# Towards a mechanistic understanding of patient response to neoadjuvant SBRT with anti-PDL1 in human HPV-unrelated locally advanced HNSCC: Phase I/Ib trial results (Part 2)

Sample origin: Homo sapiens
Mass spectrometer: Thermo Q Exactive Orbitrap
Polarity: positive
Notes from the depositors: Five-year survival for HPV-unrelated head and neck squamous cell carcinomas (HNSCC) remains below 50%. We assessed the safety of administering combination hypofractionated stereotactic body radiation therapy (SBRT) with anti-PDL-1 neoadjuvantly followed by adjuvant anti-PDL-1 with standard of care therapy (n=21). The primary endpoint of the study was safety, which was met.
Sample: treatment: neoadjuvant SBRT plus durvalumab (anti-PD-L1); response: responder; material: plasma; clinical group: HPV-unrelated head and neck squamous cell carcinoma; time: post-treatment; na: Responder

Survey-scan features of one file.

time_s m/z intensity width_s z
38 788.825 1.8e5 1 -
38 336.015 1.7e5 2 -
38 872.787 1.5e5 2 -
38 105.042 1.3e5 2 -
38 150.977 1.2e5 2 -
38 284.994 9.7e4 2 -
39 192.910 3.4e5 2 -
39 328.884 3.4e5 2 -
39 197.101 3.3e5 2 -
39 828.806 2.8e5 1 -
39 216.014 2.5e5 2 -
39 752.785 1.5e5 1 -
39 263.013 1.2e5 2 -
39 188.176 1.2e5 1 -
39 213.074 9.8e4 1 -
39 192.074 7.8e4 2 -
39 698.775 3.1e5 1 -
39 766.762 3.0e5 1 -
39 189.134 2.4e5 2 -
39 548.823 2.3e5 1 -
39 834.748 2.1e5 1 -
39 616.810 1.6e5 1 -
39 84.911 1.6e5 2 -
39 165.988 1.5e5 2 -
40 116.891 3.0e5 1 -
40 155.043 2.7e5 2 -
40 222.988 2.5e5 1 -
40 100.917 2.1e5 1 -
40 192.999 2.0e5 1 -
40 298.052 1.7e5 3 -
40 150.112 1.5e5 2 -
40 148.004 2.4e5 1 -
40 196.878 2.3e5 2 -
40 185.960 1.7e5 1 -
40 178.008 1.5e5 2 -
40 126.022 2.7e5 2 -
40 158.922 1.9e5 4 -
40 157.061 1.5e5 3 -
41 88.038 2.5e5 3 -
41 79.042 3.4e5 3 -
41 179.048 3.4e5 2 -
41 937.214 2.0e5 2 -
41 85.028 3.1e5 2 -
41 134.117 3.1e5 1 -
41 329.095 3.0e5 2 -
41 141.066 2.9e5 2 -
41 406.155 2.7e5 2 -
41 661.100 2.6e5 3 -
41 959.197 2.2e5 2 -
41 152.071 1.8e5 2 -
41 170.033 1.8e5 3 -
41 187.058 1.7e5 3 -
41 101.047 1.6e5 1 -
41 98.060 1.5e5 3 -
41 84.056 1.0e5 3 -
42 162.076 3.4e5 2 -
42 505.089 3.3e5 2 -
42 139.050 3.2e5 1 -
42 119.049 3.1e5 1 -
42 241.030 3.0e5 4 -
42 282.120 2.9e5 1 -
42 172.133 2.7e5 2 -
42 178.086 2.5e5 1 -
42 262.164 2.5e5 1 -
42 208.154 2.4e5 1 -
42 646.101 2.2e5 2 -
42 134.027 2.2e5 1 -
42 123.055 2.1e5 2 -
42 69.070 1.9e5 1 -
42 96.044 1.8e5 1 -
42 292.114 1.8e5 2 -
42 143.118 1.8e5 2 -
42 269.123 1.7e5 2 -
42 103.050 1.7e5 3 -
42 171.076 1.7e5 4 -
42 97.076 1.6e5 9 -
42 149.060 1.6e5 3 -
42 200.128 1.6e5 1 -
42 974.152 1.5e5 4 -
42 159.113 1.5e5 2 -
42 87.093 1.4e5 2 -
42 139.075 1.1e5 3 -
42 191.102 3.3e5 4 -
42 952.172 3.3e5 8 -
42 81.520 3.2e5 3 -
42 529.088 2.0e5 2 -
42 191.017 2.0e5 3 -
42 252.971 1.9e5 2 -
42 124.087 1.0e5 6 -
42 263.087 3.0e5 3 -
42 236.998 2.8e5 2 -
42 175.031 2.6e5 3 -
42 676.054 2.3e5 3 -
42 111.519 2.1e5 2 -
42 389.987 1.8e5 7 -
42 171.100 1.5e5 7 -
42 135.003 1.5e5 2 -
42 101.060 8.8e4 4 -
42 186.539 2.7e5 8 -
42 134.045 2.4e5 5 -
42 201.087 2.2e5 2 -
42 181.026 2.1e5 2 -
42 664.088 2.1e5 7 -
42 90.507 1.4e5 2 -
42 140.986 1.4e5 1 -
43 181.072 3.4e5 3 -
43 370.999 3.1e5 7 -
43 417.002 2.8e5 2 -
43 151.035 2.8e5 3 -
43 682.063 2.8e5 2 -
43 261.011 2.6e5 1 -
43 457.019 2.4e5 2 -
43 227.079 2.4e5 2 -
43 435.038 2.4e5 2 -
43 360.046 2.3e5 2 -
43 376.020 2.1e5 1 -
43 261.131 1.9e5 3 -
43 176.953 1.9e5 2 -
43 139.018 1.8e5 2 -
43 246.169 1.7e5 2 -
43 211.069 1.7e5 2 -
43 97.991 1.7e5 3 -
43 138.906 1.6e5 2 -
43 180.904 1.6e5 2 -
43 405.964 1.4e5 3 -
43 180.086 1.3e5 1 -
43 392.982 1.1e5 3 -
43 195.123 1.1e5 2 -
43 155.154 1.0e5 4 -
43 178.949 7.5e4 4 -
43 114.893 7.3e4 3 -
43 208.039 6.0e4 3 -
43 403.967 3.1e5 2 -
43 111.039 3.0e5 3 -
43 140.011 2.9e5 6 -
43 704.044 1.7e5 1 -
43 339.037 1.4e5 3 -
43 217.979 1.3e5 4 -
43 696.058 1.2e5 3 -
43 922.244 7.2e4 1 -
43 143.997 5.2e4 3 -
44 900.262 1.5e5 6 -
44 128.107 6.6e4 2 -
44 210.127 1.7e5 7 -
44 75.080 6.7e4 5 -
44 104.053 6.6e4 2 -
44 69.070 6.6e4 1 -
44 219.043 6.5e4 2 -
45 916.236 9.8e4 4 -
45 85.077 5.8e4 4 -
45 73.398 5.8e4 8 -
45 236.997 4.4e4 1 -
45 192.050 1.6e5 13 -
45 369.041 1.3e5 12 -
45 156.984 1.3e5 4 -
45 103.058 1.0e5 5 -
45 153.066 6.0e4 2 -
45 75.063 2.7e5 8 -
45 382.988 2.3e5 7 -
45 213.147 1.3e5 9 -
45 112.519 7.7e4 3 -
45 75.044 5.9e4 6 -
46 318.060 1.3e5 6 -
46 631.803 1.2e5 1 -
46 680.062 5.7e4 3 -
46 587.193 1.3e5 8 -
46 158.037 1.1e5 6 -
46 118.050 5.8e4 12 -
46 451.166 9.4e4 8 -
46 94.545 5.0e4 5 -
46 109.101 3.4e4 3 -
47 646.101 2.2e5 4 1
47 82.537 2.1e5 7 -
47 122.547 2.1e5 3 -
47 109.521 1.2e5 4 -
47 132.060 1.1e5 2 -
47 630.107 8.9e4 12 -
47 879.283 8.5e4 6 -
47 115.075 7.0e4 6 -
47 931.193 2.9e5 8 -
47 610.147 6.4e4 3 -
47 90.507 1.7e5 3 -
47 124.036 1.2e5 1 -
48 177.087 3.4e5 15 -
48 133.032 2.0e5 1 -
48 355.011 1.9e5 7 -
48 384.994 1.5e5 7 -
48 299.105 1.4e5 6 -
48 372.994 1.3e5 2 -
48 385.991 1.2e5 3 -
48 665.087 1.2e5 7 -
48 352.016 1.1e5 12 -
48 675.078 1.0e5 6 -
48 935.197 1.0e5 6 -
48 292.959 9.5e4 3 -
48 676.075 9.1e4 4 -
48 123.044 8.1e4 2 -
48 956.177 7.9e4 5 -
48 198.097 6.9e4 2 -
48 142.948 6.4e4 2 -
48 696.059 5.6e4 3 -
48 127.087 4.7e4 5 -
48 144.085 4.7e4 7 -
48 112.967 3.5e4 4 -
48 210.009 2.0e5 6 -
48 663.090 1.6e5 8 -
48 108.023 1.2e5 8 -
48 168.983 1.2e5 11 -
48 636.104 1.2e5 13 -
48 102.535 1.1e5 7 -
48 368.994 9.9e4 3 -
48 527.181 9.5e4 9 -
48 150.027 7.4e4 6 -
48 112.519 6.3e4 4 -
48 95.044 6.1e4 2 -
48 121.023 5.4e4 2 -
48 97.040 3.7e4 5 -
48 133.930 3.4e4 3 -
48 100.087 2.8e4 2 -
48 609.146 2.2e5 4 -
48 631.128 6.8e4 4 -
48 107.518 5.2e4 3 -
48 171.006 4.7e4 8 -
48 934.198 1.7e5 7 -
48 99.092 1.6e5 5 -
48 634.104 1.6e5 5 -
48 933.198 1.6e5 7 -
48 901.234 1.4e5 3 -
48 115.086 1.3e5 5 -
48 932.195 1.3e5 6 -
48 176.010 1.2e5 6 -
48 89.071 1.1e5 3 -
48 106.086 1.0e5 4 -
48 394.145 1.0e5 3 -
48 155.003 8.2e4 7 -
48 140.991 7.7e4 7 -
48 129.102 7.0e4 4 -
48 649.098 6.4e4 3 -
48 101.107 4.7e4 4 -
48 241.215 4.2e4 5 -
48 124.039 3.5e4 3 -
49 146.044 2.3e5 6 -
49 237.097 1.0e5 4 -
49 130.987 9.8e4 8 -
49 736.077 6.5e4 7 -
49 72.044 5.7e4 12 -
49 111.092 4.5e4 3 -
49 195.525 5.7e4 8 -
49 140.082 5.3e4 5 -
50 114.055 2.4e5 2 -
50 132.085 3.9e4 4 -
50 112.519 7.3e4 4 -
50 138.055 4.2e4 34 -
50 223.096 3.4e4 3 -
50 356.009 1.3e5 9 -
50 921.196 9.7e4 7 -
50 176.055 6.5e4 4 -
50 174.012 6.2e4 3 -
50 955.199 6.2e4 6 -
50 117.066 5.2e4 2 -
50 190.084 4.1e4 7 -
50 697.021 3.3e4 2 -
51 134.039 1.4e5 9 -
51 580.094 4.9e4 7 -
51 133.101 4.8e4 8 -
51 149.060 4.5e4 5 -
51 199.169 4.5e4 21 -
51 139.086 3.6e4 2 -
51 235.169 3.6e4 19 -
51 228.232 3.5e4 3 -
51 162.034 2.8e4 2 -
51 107.019 3.8e4 2 -
51 629.104 2.2e5 12 -
51 134.117 1.1e5 4 -
51 391.283 7.6e4 9 -
51 79.018 7.2e4 7 -
51 127.979 4.3e4 5 -
51 85.077 3.3e4 4 -
52 443.985 1.4e5 7 -
52 106.520 1.1e5 9 -
52 172.004 6.6e4 8 -
52 388.020 6.6e4 10 -
52 96.515 5.9e4 14 -
52 324.001 4.8e4 13 -
52 157.122 2.8e4 2 -
52 114.055 2.1e5 6 -
52 151.112 6.3e4 8 -
52 132.983 3.8e4 5 -
52 157.097 3.6e4 6 -
52 133.032 2.1e5 2 -
52 116.107 1.9e5 8 -
52 101.060 7.7e4 55 -
52 283.262 6.5e4 58 -
52 127.075 6.2e4 9 -
52 289.981 4.8e4 7 -
52 148.988 3.1e4 3 -
53 219.047 2.6e5 56 1
53 229.154 1.5e5 4 -
53 229.012 1.5e5 2 -
53 193.034 1.4e5 2 -
53 96.044 1.2e5 2 -
53 192.069 9.6e4 2 -
53 129.018 8.6e4 3 -
53 175.024 8.1e4 3 -
53 187.985 7.0e4 3 -
53 160.133 6.7e4 24 -
53 147.029 6.2e4 3 -
53 174.034 5.9e4 3 -
53 231.007 5.1e4 2 -
53 127.039 4.4e4 7 -
53 139.003 4.4e4 5 -
53 73.065 4.2e4 54 -
53 176.983 4.0e4 3 -
53 698.026 3.6e4 2 -
53 94.065 3.3e4 5 -
53 241.154 3.3e4 2 -
53 302.019 2.8e5 29 1
53 90.526 2.8e5 54 -
53 123.044 1.5e5 6 -
53 103.095 1.1e5 23 -
53 147.044 8.0e4 3 -
53 135.003 6.7e4 3 -
53 119.049 6.7e4 4 -
53 191.091 5.0e4 8 -
53 357.008 4.3e4 7 -
53 202.029 4.3e4 3 -
53 155.070 3.9e4 3 -
53 233.138 3.9e4 6 -
53 113.071 1.6e5 57 -
53 236.074 1.0e5 10 -
53 128.019 3.7e4 5 -
53 162.076 3.4e4 3 -
54 335.018 7.1e4 43 -
54 339.037 5.0e4 3 -
54 250.147 3.1e4 5 -
54 217.107 2.0e5 59 -
54 363.036 1.9e5 25 -
54 385.991 1.4e5 10 -
54 215.128 9.6e4 56 -
54 237.954 8.7e4 52 -
54 128.107 7.1e4 23 -
54 406.030 6.6e4 8 -
54 130.977 6.5e4 8 -
54 538.035 6.1e4 5 -
54 368.995 5.8e4 14 -
54 173.081 5.8e4 6 -
54 186.993 5.1e4 7 -
54 142.086 4.8e4 16 -
54 172.152 4.5e4 14 -
54 675.079 4.4e4 2 -
54 369.351 4.4e4 11 -
54 101.011 4.4e4 13 -
54 691.011 4.3e4 22 -
54 387.989 4.2e4 10 -
54 185.116 3.9e4 4 -
54 238.952 3.7e4 2 -
54 85.028 3.2e4 5 -
54 172.133 3.0e4 3 -
54 213.185 2.8e4 3 -
54 695.017 1.2e5 15 1
54 214.003 8.8e4 14 -
54 187.096 8.0e4 12 -
54 141.102 6.3e4 8 -
54 69.070 5.6e4 12 -
54 234.133 5.0e4 6 -
54 92.070 4.5e4 24 -
54 214.988 3.7e4 2 -
54 126.091 3.7e4 4 -
54 123.080 3.6e4 3 -
54 365.995 3.1e4 3 -
54 160.080 3.0e4 2 -
55 158.081 5.1e4 8 -
55 169.122 6.8e4 59 -
55 694.019 6.4e4 13 -
55 182.014 5.5e4 8 -
55 128.071 5.1e4 14 -
55 99.080 4.1e4 50 -
55 133.100 4.1e4 2 -
55 122.060 4.1e4 51 -
55 158.972 3.6e4 3 -
55 155.082 3.1e4 4 -
55 155.107 6.8e4 58 -
55 708.038 6.0e4 12 -
55 716.022 4.3e4 11 -
55 137.096 3.5e4 3 -
56 175.012 2.6e5 18 -
56 81.070 5.0e4 54 -
56 352.046 3.9e4 4 -
56 110.060 2.2e4 3 -
56 142.967 3.6e4 5 -
56 133.101 2.9e4 2 -
56 631.803 2.7e4 2 -
57 447.991 3.6e4 4 -
57 100.014 1.0e5 50 -
57 174.012 4.0e4 10 -
57 173.129 3.5e4 5 -
57 190.987 2.9e4 3 -
57 172.977 2.3e5 24 -
58 176.128 3.0e4 1 -
58 175.511 2.0e5 21 -
